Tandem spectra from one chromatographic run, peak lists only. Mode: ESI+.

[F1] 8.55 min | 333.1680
strong (>30%): 333.1678
medium (5-30%): 315.1590 315.1958 287.1168 119.0857 107.0858 145.1009 81.0704 95.0859 149.0961 105.0702 269.1539 157.1008 273.1487 135.0807 121.1013 297.1487 287.1627

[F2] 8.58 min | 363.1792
strong (>30%): 363.1769
medium (5-30%): 345.1689 107.0858 133.1012 345.2068 95.0857 93.0702 81.0703 119.0855 109.0652 135.0804 299.1642 159.1167 285.1489 145.1010 161.0960 109.1016 151.0755

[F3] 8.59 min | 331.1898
strong (>30%): 331.1891
medium (5-30%): 85.0289 313.1801 285.1851 313.1435 95.0858 107.0858 93.0705 271.1673 145.1008 133.1013 187.1120 86.0323 157.1008 81.0706 285.1493 135.0804 161.0963

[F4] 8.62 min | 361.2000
strong (>30%): 361.1996 81.0705
medium (5-30%): 343.1904 127.0390 95.0859 107.0857 93.0703 121.1012 140.1432 343.1539 119.0858 109.1012 109.0652 171.1167 145.1013 173.0963 157.1013 135.0807

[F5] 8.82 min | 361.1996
strong (>30%): 361.1994
medium (5-30%): 343.1899 81.0704 107.0859 95.0861 119.0857 121.1012 145.1013 115.0756 315.1592 109.0651 93.0705 149.0963 109.1016 135.0804 123.0806 97.0653 133.1012

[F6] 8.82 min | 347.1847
strong (>30%): 347.1833
medium (5-30%): 329.1744 301.1793 311.1638 283.1690 81.0703 95.0861 107.0860 105.0701 269.1532 133.1012 135.0808 119.0856 287.1638 93.0704 213.1662 149.0959 147.0804

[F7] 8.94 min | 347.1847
strong (>30%): 347.1834 329.1743
medium (5-30%): 107.0858 95.0860 301.1795 283.1691 121.1014 145.1012 311.1635 269.1539 81.0705 157.1010 149.0595 287.1644 119.0858 161.0964 171.1171 135.0806

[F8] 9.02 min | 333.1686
strong (>30%): 333.1679
medium (5-30%): 315.1592 315.1962 107.0859 105.0702 297.1853 119.0856 95.0861 133.1012 287.1645 159.1171 171.1173 273.1491 149.0962 255.1383 123.0807 157.1012 135.0810

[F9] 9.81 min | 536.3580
strong (>30%): 104.1074 536.3546
medium (5-30%): 132.1020 178.1073
weak (<5%): 86.0970

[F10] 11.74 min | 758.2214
strong (>30%): 299.0616 359.0284 91.0579
medium (5-30%): 167.0555 239.0948 149.0449 225.0430 344.9764 281.0508 415.0366 221.0844 355.0696 429.0882 285.0093 114.0736 283.0310
weak (<5%): 503.1043 227.0221

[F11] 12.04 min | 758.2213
strong (>30%): 299.0617 359.0285 91.0579 167.0555
medium (5-30%): 239.0949 149.0450 225.0429 281.0509 344.9766 415.0365 355.0690 285.0098 221.0842 429.0879 114.0737
weak (<5%): 283.0318 341.0179 227.0223

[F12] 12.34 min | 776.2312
strong (>30%): 355.0698 299.0616 285.0095 91.0579 359.0282 223.0635 225.0428
medium (5-30%): 371.1011 167.0553 429.0887 149.0448 268.9782 281.0508 114.0736 373.0804 341.0177 297.0823 227.0222

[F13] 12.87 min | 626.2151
strong (>30%): 355.0697 299.0615 285.0094 91.0578 223.0635 225.0427 359.0280
medium (5-30%): 371.1009 268.9781 429.0885 281.0508 167.0553 149.0448 227.0220 373.0802 283.0302 297.0823 114.0736

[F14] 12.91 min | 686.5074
strong (>30%): 686.5103 446.2990
medium (5-30%): 355.0702 299.0617 91.0580 285.0096 225.0427 223.0636 359.0294 136.0368
weak (<5%): 371.1028 281.0508 373.0824 268.9774 429.0914 227.0237 114.0738 167.0560

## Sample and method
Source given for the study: environmental samples
Mass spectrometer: Q Exactive
Preparation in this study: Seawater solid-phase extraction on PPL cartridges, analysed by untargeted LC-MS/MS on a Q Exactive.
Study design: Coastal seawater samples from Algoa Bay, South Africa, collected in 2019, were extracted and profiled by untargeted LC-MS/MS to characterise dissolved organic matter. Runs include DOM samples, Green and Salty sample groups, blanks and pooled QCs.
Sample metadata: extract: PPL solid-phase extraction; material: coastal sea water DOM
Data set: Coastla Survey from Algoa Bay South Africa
